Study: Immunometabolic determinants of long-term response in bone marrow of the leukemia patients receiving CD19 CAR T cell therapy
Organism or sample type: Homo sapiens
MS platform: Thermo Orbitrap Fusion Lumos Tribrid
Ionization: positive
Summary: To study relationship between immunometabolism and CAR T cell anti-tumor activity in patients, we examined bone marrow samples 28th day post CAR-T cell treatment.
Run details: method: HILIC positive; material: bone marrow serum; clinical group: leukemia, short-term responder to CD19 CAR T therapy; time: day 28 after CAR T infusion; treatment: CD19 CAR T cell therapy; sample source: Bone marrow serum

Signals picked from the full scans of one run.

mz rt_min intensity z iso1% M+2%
182.1177 0.84 8.6e5 - - -
262.0747 0.84 6.2e5 - - -
411.0892 0.84 5.0e5 - - -
151.0754 0.84 4.4e5 - - -
232.0062 0.84 2.9e5 - - -
259.0291 0.84 2.4e5 - - -
409.3830 0.85 1.0e6 - - -
369.3514 0.85 4.9e5 - - -
684.2028 0.86 3.0e5 1 53 -
680.4800 0.87 1.3e6 1 50 -
776.2315 0.87 1.1e6 - - -
777.2325 0.87 9.2e5 1 77 -
610.1841 0.87 8.9e5 1 61 -
636.5552 0.87 5.5e5 - - -
138.0913 0.87 5.5e5 - - -
575.5027 0.87 5.4e5 - - -
536.1651 0.87 5.4e5 - - -
186.9954 0.87 4.7e5 - - -
634.5400 0.87 4.4e5 - - -
158.9640 0.87 3.6e5 - - -
383.3307 0.87 3.2e5 - - -
268.9984 0.87 3.2e5 - - -
577.5185 0.87 3.1e5 - - -
237.0792 0.87 2.2e5 - - -
153.0546 0.87 2.0e5 - - -
589.4829 0.87 1.9e5 - - -
322.9703 0.87 1.9e5 - - -
638.5703 0.87 1.9e5 - - -
702.2130 0.88 2.1e6 1 70 47
83.0603 0.88 1.9e6 - - -
337.2738 0.88 1.9e6 1 21 -
637.3050 0.88 1.4e6 1 33 -
299.0618 0.88 1.4e6 - - -
429.0888 0.88 1.3e6 - - -
377.1664 0.88 1.2e6 - - -
308.0259 0.88 1.0e6 - - -
311.2582 0.88 9.4e5 1 21 -
654.3316 0.88 8.0e5 - - -
322.0777 0.88 7.9e5 - - -
340.2927 0.88 6.9e5 - - -
238.1439 0.88 6.5e5 - - -
506.3392 0.88 6.5e5 - - -
430.0893 0.88 6.2e5 - - -
383.1012 0.88 5.9e5 - - -
124.0757 0.88 5.4e5 - - -
104.1070 0.88 5.1e5 - - -
359.0285 0.88 4.8e5 - - -
249.0585 0.88 4.7e5 - - -
217.1047 0.88 4.7e5 - - -
373.0803 0.88 3.8e5 - - -
519.1384 0.88 3.8e5 - - -
104.9923 0.88 3.8e5 - - -
503.1077 0.88 3.7e5 - - -
285.2420 0.88 3.6e5 - - -
382.0445 0.88 3.5e5 - - -
431.0865 0.88 3.3e5 - - -
335.2580 0.88 3.2e5 - - -
328.1097 0.88 3.1e5 - - -
601.5190 0.88 3.1e5 - - -
610.5400 0.88 3.1e5 - - -
617.5129 0.88 2.8e5 - - -
225.0429 0.88 2.6e5 - - -
314.2773 0.88 2.4e5 - - -
549.4871 0.88 2.4e5 - - -
282.0510 0.88 2.1e5 - - -
250.0381 0.88 2.0e5 - - -
310.2013 0.88 1.9e5 - - -
285.0097 0.88 1.9e5 - - -
341.0176 0.88 1.9e5 - - -
301.0586 0.88 1.8e5 - - -
297.0827 0.89 1.1e6 - - -
556.1737 0.89 1.0e6 - - -
281.0511 0.89 1.0e6 - - -
473.3177 0.89 8.0e5 - - -
224.0633 0.89 4.7e5 - - -
130.1590 0.89 3.9e5 - - -
126.0549 0.89 3.4e5 - - -
565.4035 0.89 2.8e5 - - -
391.2843 0.89 2.2e5 - - -
257.2110 0.89 2.1e5 - - -
327.0927 0.89 2.1e5 - - -
461.2069 0.89 1.9e5 - - -
447.3828 0.90 1.9e6 1 35 -
74.0964 0.90 1.3e6 - - -
332.8717 0.90 9.8e5 - - -
352.3573 0.90 8.7e5 - - -
416.3649 0.90 7.8e5 - - -
463.3780 0.90 2.4e5 - - -
83.0604 0.91 1.7e6 - - -
316.1115 0.91 1.6e6 - - -
236.2010 0.91 1.2e6 - - -
357.2146 0.91 1.0e6 - - -
286.2530 0.91 9.9e5 - - -
284.2373 0.91 8.8e5 - - -
484.2538 0.91 6.2e5 1 25 -
566.4106 0.91 6.2e5 - - -
296.2951 0.91 5.5e5 - - -
163.0753 0.91 4.9e5 - - -
427.1668 0.91 4.0e5 - - -
378.1697 0.91 3.7e5 - - -
444.3831 0.91 2.7e5 - - -
395.2062 0.91 2.6e5 - - -
149.0233 0.91 2.5e5 - - -
284.2949 0.92 1.3e6 - - -
427.3568 0.92 1.1e6 - - -
165.0910 0.92 9.7e5 - - -
428.3630 0.92 7.5e5 - - -
380.1678 0.92 7.0e5 - - -
98.9841 0.92 4.1e5 - - -
295.1371 0.92 3.7e5 - - -
330.2640 0.92 3.4e5 - - -
209.1900 0.92 2.3e5 - - -
219.1744 0.92 2.0e5 - - -
299.1619 0.92 2.0e5 - - -
396.3471 0.92 1.9e5 - - -
568.4268 0.93 1.7e6 1 48 13
285.2214 0.93 1.2e6 - - -
303.2322 0.93 6.8e5 - - -
208.0426 0.93 6.0e5 - - -
191.1430 0.93 5.5e5 - - -
630.6176 0.93 4.5e5 - - -
312.1150 0.93 4.5e5 - - -
259.1694 0.93 2.8e5 - - -
385.3462 0.93 2.4e5 - - -
133.1011 0.93 2.3e5 - - -
443.3514 0.93 2.3e5 - - -
284.1856 0.93 2.2e5 - - -
137.0597 0.93 2.1e5 - - -
498.3999 0.94 1.7e6 - - -
244.1908 0.94 1.6e6 - - -
520.5084 0.94 1.4e6 - - -
209.1536 0.94 1.3e6 - - -
229.1435 0.94 1.1e6 - - -
211.1329 0.94 9.6e5 - - -
356.0951 0.94 9.4e5 - - -
197.1172 0.94 6.9e5 - - -
424.3273 0.94 5.8e5 - - -
198.1852 0.94 5.7e5 - - -
179.1067 0.94 5.1e5 - - -
526.3947 0.94 4.8e5 - - -
248.1282 0.94 4.6e5 - - -
227.1837 0.94 4.2e5 - - -
310.3107 0.94 3.5e5 - - -
292.1181 0.94 3.2e5 - - -
462.3943 0.94 3.2e5 - - -
193.1588 0.94 3.1e5 - - -
175.1482 0.94 2.7e5 - - -
345.2265 0.94 2.3e5 - - -
181.1589 0.94 2.2e5 - - -
151.1117 0.94 1.9e5 - - -
600.4681 0.95 2.0e6 - - -
398.2412 0.95 1.6e6 - - -
123.1167 0.95 1.5e6 - - -
410.3112 0.95 1.2e6 - - -
306.0356 0.95 1.1e6 - - -
468.3529 0.95 1.0e6 - - -
394.3526 0.95 9.8e5 - - -
352.2694 0.95 9.8e5 - - -
350.3264 0.95 9.7e5 - - -
270.0543 0.95 9.0e5 - - -
435.3834 0.95 9.0e5 - - -
354.3367 0.95 8.9e5 - - -
382.3162 0.95 8.0e5 - - -
208.1696 0.95 7.4e5 - - -
433.3672 0.95 7.4e5 - - -
417.3724 0.95 6.8e5 - - -
658.5095 0.95 6.0e5 - - -
173.1326 0.95 5.6e5 - - -
322.2952 0.95 4.4e5 - - -
319.2843 0.95 3.7e5 - - -
87.0441 0.95 3.5e5 - - -
336.3110 0.95 2.7e5 - - -
156.1383 0.95 2.4e5 - - -
195.1380 0.95 2.3e5 - - -
381.2977 0.96 2.2e6 1 21 -
396.2952 0.96 1.9e6 - - -
454.3376 0.96 1.9e6 - - -
746.5622 0.96 1.8e6 - - -
333.2062 0.96 1.7e6 - - -
352.3209 0.96 1.4e6 - - -
512.3791 0.96 1.4e6 - - -
556.4053 0.96 1.0e6 - - -
256.2635 0.96 8.5e5 - - -
614.4473 0.96 6.3e5 - - -
415.3573 0.96 5.6e5 - - -
380.3367 0.96 3.5e5 - - -
285.1320 0.96 3.2e5 - - -
255.2107 0.96 2.4e5 - - -
247.2422 0.97 2.2e6 - - -
513.3861 0.97 1.4e6 - - -
285.2789 0.97 1.4e6 - - -
438.3790 0.97 6.2e5 - - -
80.1310 0.97 4.9e5 - - -
93.0699 0.97 3.0e5 - - -
484.3663 0.98 1.8e6 2 66 -
455.3450 0.98 1.7e6 2 63 -
337.2740 0.98 1.7e6 - - -
440.3226 0.98 1.6e6 1 21 -
498.3641 0.98 1.5e6 - - -
383.3154 0.98 1.4e6 - - -
